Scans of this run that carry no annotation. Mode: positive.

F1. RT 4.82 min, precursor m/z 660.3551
643.344 100
493.314 99
475.269 26
642.512 15
641.712 12
619.386 8
505.422 8
507.349 7
597.147 6
419.358 6
581.827 5
575.278 5
209.187 5
191.104 4
459.309 4
492.400 4
625.399 4
378.983 4
475.885 4
396.329 3
229.161 3
325.373 3

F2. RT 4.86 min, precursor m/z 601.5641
583.325 100
301.317 82
584.446 31
541.250 29
557.479 26
581.104 25
543.331 25
585.425 24
240.219 16
565.520 16
486.509 15
519.294 13
558.441 11
297.212 11
527.589 10
516.236 9
401.310 9
517.183 8
250.222 8
511.548 7
466.709 7
371.396 7

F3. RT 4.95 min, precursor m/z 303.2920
242.239 100
105.034 55
303.289 42
241.236 30
225.091 25
105.070 18
240.233 17
220.972 9
199.076 8
242.273 3
166.218 3
266.262 3
92.038 2
148.890 2

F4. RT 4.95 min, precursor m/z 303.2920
241.293 100
242.273 39
240.276 19

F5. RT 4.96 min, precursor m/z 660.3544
643.284 100
493.321 92
625.286 21
475.461 20
643.968 11
191.085 10
531.453 8
641.521 7
446.218 6
327.226 6
507.246 6
457.461 5
549.338 5
209.127 5
575.233 4
559.680 4
616.314 4
419.224 4
325.290 4
503.314 4
600.092 4
312.190 4

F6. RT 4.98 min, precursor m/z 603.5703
302.329 100
585.281 91
525.130 71
301.258 70
303.350 66
545.222 53
568.378 33
493.294 33
567.485 32
586.330 28
571.548 28
332.855 27
579.897 25
495.512 22
415.309 21
503.713 20
403.038 18
543.262 18
500.075 15
531.325 15
542.330 14
262.103 14

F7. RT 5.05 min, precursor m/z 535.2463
517.269 100
452.997 86
477.411 23
518.302 20
252.130 14
431.267 11
320.843 11
435.493 11
295.688 11
288.730 11
297.075 9
475.294 9
433.914 8
499.746 8
355.192 8
335.252 7
292.870 7
116.991 7
493.169 7
326.218 7
351.867 6
419.448 6

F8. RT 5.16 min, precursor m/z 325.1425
142.974 100
263.255 63
307.336 52
135.126 33
306.290 31
265.311 24
177.126 15
281.171 9
251.045 9
201.011 9
171.033 8
210.221 8
253.298 8
283.199 7
308.234 7
221.803 7
83.018 6
233.108 6
175.172 5
221.197 5
191.237 5
149.101 4

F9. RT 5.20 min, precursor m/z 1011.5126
1011.515 100
559.323 90
994.569 72
843.485 51
803.329 32
519.284 25
275.115 21
950.726 15
951.521 12
493.334 10
993.528 8
975.321 7
977.493 6
938.530 5
325.209 5
967.039 4
929.698 4
842.301 3
955.637 3
928.996 3
968.321 3
959.617 3

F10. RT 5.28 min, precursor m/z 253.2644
235.289 100
169.130 29
176.899 25
197.214 23
125.143 22
189.146 16
111.111 8
153.194 7
115.156 3
54.909 3

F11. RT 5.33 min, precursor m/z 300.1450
300.145 100
195.918 1
229.138 1
248.021 1
243.776 1

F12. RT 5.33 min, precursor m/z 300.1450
283.328 100
282.104 92
281.213 67
156.186 43
232.223 31
199.095 29
222.268 28
224.276 23
169.208 21
271.272 19
214.234 19
258.093 16
263.184 16
230.254 11
198.090 10
195.169 6
259.117 5

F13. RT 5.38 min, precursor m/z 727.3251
368.221 100
691.351 69
667.103 64
709.486 48
683.440 37
645.041 36
642.370 35
695.482 30
669.452 28
326.874 26
442.406 24
607.396 22
710.586 18
539.080 17
641.510 16
191.116 16
381.088 15
698.067 15
294.115 15
601.278 14
694.215 13
665.247 13

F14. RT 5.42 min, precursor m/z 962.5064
904.438 100
879.107 81
940.492 74
944.520 70
668.347 62
902.294 60
493.482 60
518.808 43
813.220 37
924.354 35
614.331 35
371.243 33
651.549 31
628.611 29
828.741 28
925.132 28
875.619 22
877.305 21
480.815 21
918.235 20
779.570 20
822.691 18

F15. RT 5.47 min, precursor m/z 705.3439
571.383 100
688.451 67
647.322 66
611.387 65
623.181 34
610.451 29
687.295 28
327.203 26
669.568 25
636.503 22
645.291 21
683.282 18
420.310 18
573.411 17
604.791 17
520.277 16
679.476 15
257.228 15
468.463 14
491.300 14
291.297 14
354.276 14

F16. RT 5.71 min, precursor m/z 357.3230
299.288 100
339.301 88
283.211 52
247.222 38
340.248 38
135.052 32
313.357 27
348.854 26
329.182 18
251.183 16
245.254 13
311.260 11
296.312 10
173.088 10
177.903 10
115.055 9
295.206 9
281.336 7
340.945 7
315.240 7
312.355 7
103.049 7

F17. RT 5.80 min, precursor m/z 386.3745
88.086 100
299.311 30
325.375 9
351.172 5
367.837 2

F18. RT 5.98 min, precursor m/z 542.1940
524.389 100
484.404 89
525.219 75
523.429 54
480.426 26
500.339 26
184.092 26
241.173 25
521.093 21
481.362 21
483.230 20
507.370 20
351.213 20
402.203 19
189.101 16
233.089 15
482.097 15
384.172 13
506.389 12
401.290 11
395.385 10
303.089 10

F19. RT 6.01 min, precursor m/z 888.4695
493.267 100
777.436 70
703.427 65
888.459 47
870.380 32
735.607 25
806.495 18
866.105 17
737.455 14
492.199 14
770.293 12
869.382 12
844.664 12
846.712 11
862.081 11
678.284 10
426.276 10
721.714 9
501.123 9
853.596 9
683.238 8
680.776 8

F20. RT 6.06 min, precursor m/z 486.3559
469.368 100
399.250 51
348.334 38
428.300 29
468.266 14
427.341 10
347.278 8
360.271 6
426.477 5
328.212 4
301.177 3
359.398 3
441.338 2
436.231 2

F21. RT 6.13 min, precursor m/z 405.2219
327.193 100
396.421 69
387.388 36
325.390 13
347.357 11
323.158 8
339.362 7
194.982 6
363.413 6
297.010 6
367.305 6
303.194 5
377.378 5
275.191 5
369.219 4
301.218 4
362.335 4
322.328 4
253.190 4
225.200 4
197.906 4
197.227 3

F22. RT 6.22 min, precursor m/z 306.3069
213.216 100
212.211 47
91.021 17
92.106 9
214.214 6

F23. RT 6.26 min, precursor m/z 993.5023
993.516 100
976.510 45
950.533 32
933.504 12
951.538 7
709.319 4
895.617 3
975.526 3
977.550 2
669.394 1
749.436 1
783.273 1
517.214 1
935.248 1
964.579 1
952.312 1

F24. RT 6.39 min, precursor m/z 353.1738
142.939 100
353.174 100

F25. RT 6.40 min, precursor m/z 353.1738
142.892 100
317.357 13
281.325 7
227.226 7
334.390 6
220.219 4
293.365 4
195.147 4
221.264 3
321.332 3
324.337 3
291.269 3
219.192 3

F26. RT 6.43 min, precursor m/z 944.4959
927.514 100
926.555 47
909.732 17
327.253 16
674.178 15
614.247 14
862.400 12
285.197 10
858.947 9
698.074 8
683.538 8
797.537 7
884.669 7
209.137 6
785.956 6
916.712 5
883.072 5
777.407 5
485.323 5
908.958 5
623.508 5
768.166 4

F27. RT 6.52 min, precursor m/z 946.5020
929.580 100
928.698 92
616.274 35
705.506 26
779.670 25
890.546 24
339.321 21
420.379 19
743.919 16
733.304 15
638.469 15
788.749 15
938.270 15
706.492 14
571.191 13
683.271 12
493.491 10
914.725 10
570.384 10
625.486 9
661.619 9
533.389 9

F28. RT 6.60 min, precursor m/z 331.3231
270.270 100
269.267 34
331.325 19
268.264 13

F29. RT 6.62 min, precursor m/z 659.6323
641.441 100
329.730 62
642.397 48
577.262 44
459.552 31
578.345 27
575.173 23
623.396 21
460.457 21
627.157 20
539.353 20
640.436 20
617.444 17
311.276 16
637.243 15
172.982 14
493.684 13
514.271 13
598.199 12
595.504 12
553.746 12
386.273 12

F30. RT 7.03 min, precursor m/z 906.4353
703.565 100
888.709 75
848.473 33
511.392 28
821.518 28
824.723 25
795.619 16
227.174 14
862.327 13
716.494 13
485.312 13
846.484 13
679.963 13
459.403 12
281.076 12
794.989 11
419.278 11
530.362 11
665.648 11
420.426 11
875.777 11
515.673 11

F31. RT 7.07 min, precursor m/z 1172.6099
1061.617 100
777.377 88
493.238 54
987.641 37
703.397 31
1155.794 28
419.367 26
1091.285 21
853.476 20
1087.896 19
1143.647 18
1151.542 15
1078.759 13
874.665 12
986.399 11
1018.865 11
984.206 11
579.373 10
812.631 10
1020.628 9
678.500 9
569.297 9

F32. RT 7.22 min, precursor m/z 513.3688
375.307 100
455.271 76
454.478 23
495.400 16
496.525 8
453.316 5
327.228 3
373.434 2
372.663 2
494.378 2

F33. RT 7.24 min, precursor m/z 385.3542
327.325 100
367.390 46
323.348 21
149.006 10
325.320 5
249.316 5
227.257 5
324.228 4
234.261 4
129.118 4
315.287 3
303.033 3
350.292 3
265.329 3
259.131 3
247.020 3
273.117 3
349.391 3
286.343 3
343.279 2
88.057 2
261.246 2

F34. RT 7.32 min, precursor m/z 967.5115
967.504 100
931.505 60
932.540 11

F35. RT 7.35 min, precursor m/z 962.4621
945.511 100
795.429 98
759.428 41
927.397 40
944.672 29
227.148 24
609.396 21
641.301 18
741.446 16
569.377 15
475.213 14
833.445 11
511.294 10
327.285 10
926.384 8
661.422 8
419.356 7
611.562 7
325.226 6
943.045 6
851.397 5
375.094 5

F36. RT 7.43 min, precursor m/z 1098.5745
703.400 100
987.458 90
569.312 11
853.559 11
1080.989 9
419.218 9
1081.823 8
1079.698 5
868.088 5
1020.445 5
1053.902 4
1077.513 4
1015.883 4
1010.615 4
839.168 4
1035.604 3
812.807 3
896.493 3
591.339 3
629.375 3
1054.654 2
947.817 2

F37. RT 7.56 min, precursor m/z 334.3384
241.252 100
240.260 43
91.033 15
92.026 9
242.240 2

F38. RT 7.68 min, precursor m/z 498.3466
480.370 100
479.408 72
184.039 45
185.054 18
104.066 13
186.057 9
478.529 7
105.070 5

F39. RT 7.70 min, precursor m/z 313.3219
313.322 100
268.264 55

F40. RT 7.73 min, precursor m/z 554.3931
537.419 100
536.439 82
496.523 25
495.438 21
413.460 19
287.220 15
284.094 7
255.277 6
542.785 6
369.318 6
295.299 5
385.318 5
354.431 5
345.161 5
372.267 5
229.812 4
133.015 4
243.231 4
431.203 4
538.114 4
237.161 4
486.301 3

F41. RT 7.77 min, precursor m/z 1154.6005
1043.494 100
1137.670 99
1119.536 78
987.454 56
759.496 49
703.366 48
1003.572 42
419.198 40
1025.558 40
741.355 37
833.494 30
1136.768 27
609.398 26
327.269 21
893.347 20
835.458 19
853.605 18
569.474 13
475.318 12
1118.362 10
325.203 9
457.349 9

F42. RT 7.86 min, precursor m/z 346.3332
272.326 100
328.317 45
327.370 27
135.088 21
121.139 20
156.110 19
172.130 18
157.151 17
286.350 14
149.135 12
81.074 11
97.086 11
298.345 10
134.081 10
111.098 9
136.110 8
109.138 8
163.131 8
116.138 7
96.111 6
107.025 6
122.152 5

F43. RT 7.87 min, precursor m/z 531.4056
184.074 100
104.107 42
185.077 25
512.393 11
105.110 10
531.403 6
186.078 6
347.337 2
258.111 2

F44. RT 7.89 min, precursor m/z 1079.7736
551.382 100
492.308 74
104.107 65

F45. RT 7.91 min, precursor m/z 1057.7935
529.400 100
184.074 82
104.107 58
511.390 15
258.111 3
528.394 2
346.334 2

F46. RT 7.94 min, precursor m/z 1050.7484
184.074 100
104.107 73
529.400 68
522.356 67
511.389 9
504.346 9
258.110 4

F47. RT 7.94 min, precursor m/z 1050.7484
529.449 100
522.376 92
625.476 25
632.529 22
504.424 16
511.458 15
528.747 6
536.449 6
543.415 6
523.464 3
991.783 2

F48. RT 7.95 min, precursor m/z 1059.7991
184.073 100
104.107 83
530.403 78
531.406 53
529.400 47
185.077 19
105.110 16
512.392 11
511.387 9
513.398 6
186.078 6
492.308 5
258.111 4

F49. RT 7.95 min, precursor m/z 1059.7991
530.431 100
529.440 72
531.423 60
633.544 19
634.554 17
512.476 14
632.469 13
511.480 11
513.441 7
544.448 6
551.430 6
543.476 5
545.517 5

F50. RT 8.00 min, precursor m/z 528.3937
510.469 100
184.071 34
511.453 28
509.584 3

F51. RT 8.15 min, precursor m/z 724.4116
707.581 100
706.621 86
666.474 28
637.374 23
665.607 21
642.298 17
579.549 14
566.452 10
473.781 10
611.402 9
542.569 8
399.354 8
581.429 8
602.498 8
440.363 8
635.525 7
407.451 7
690.498 7
342.413 7
619.547 6
693.649 6
503.523 6

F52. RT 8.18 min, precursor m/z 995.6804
934.654 100
873.653 79
509.504 74
977.657 21
466.542 13
571.393 12
952.698 12
916.683 11
937.686 8
935.350 7
662.372 5
953.542 5
741.271 5
913.634 5
978.516 4
663.360 4
963.763 4
874.291 4
958.162 4
607.448 3
632.492 3
448.381 3

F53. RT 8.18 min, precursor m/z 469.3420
426.283 100
413.086 19
272.338 12
451.226 12
315.328 9
425.117 6
452.298 6
154.970 4
327.325 3
346.326 2
364.996 2

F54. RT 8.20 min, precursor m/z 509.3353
466.314 100
448.339 96
491.354 17
466.953 5
465.470 5
447.435 3

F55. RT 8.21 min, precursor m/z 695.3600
613.370 100
635.469 58
677.607 27
184.086 26
676.934 25
637.535 22
678.512 22
679.877 20
531.388 18
601.599 13
506.440 12
647.638 12
421.955 11
463.299 11
369.415 10
437.673 9
551.761 9
659.580 8
493.426 8
651.692 8
409.326 8
663.592 8

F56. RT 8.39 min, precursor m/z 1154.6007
1137.707 100
1003.731 96
853.437 65
893.455 59
759.350 59
1002.989 48
609.563 37
1136.149 37
699.653 35
852.802 34
985.532 33
741.547 31
1136.942 26
1116.286 24
983.574 20
873.355 19
701.452 19
569.369 18
577.169 18
891.685 18
1095.568 17
1078.673 16

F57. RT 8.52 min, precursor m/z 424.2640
301.172 100
225.114 35
105.032 10
329.204 7

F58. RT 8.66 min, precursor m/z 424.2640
301.151 100
225.084 35
105.007 11
329.174 7

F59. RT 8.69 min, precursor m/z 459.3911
442.342 100
441.702 23
369.258 16
417.277 7
301.296 7
397.374 4
399.286 4
377.154 3
401.291 3
403.290 2
279.276 2

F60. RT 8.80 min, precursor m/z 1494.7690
1494.752 100
1486.315 72
1210.632 37
1355.395 27
1476.840 17
1216.848 17
1458.809 16
1418.740 15
1467.449 13
1215.595 11
776.290 10
1409.626 3

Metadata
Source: Homo sapiens
Acquired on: LTQ Orbitrap Velos
Preparation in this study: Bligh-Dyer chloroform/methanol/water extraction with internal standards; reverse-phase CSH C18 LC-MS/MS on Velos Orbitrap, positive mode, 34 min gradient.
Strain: HEK293T
Treatment: viral protein orf9b plasmid
Time: 48 h
Material: cells
Study: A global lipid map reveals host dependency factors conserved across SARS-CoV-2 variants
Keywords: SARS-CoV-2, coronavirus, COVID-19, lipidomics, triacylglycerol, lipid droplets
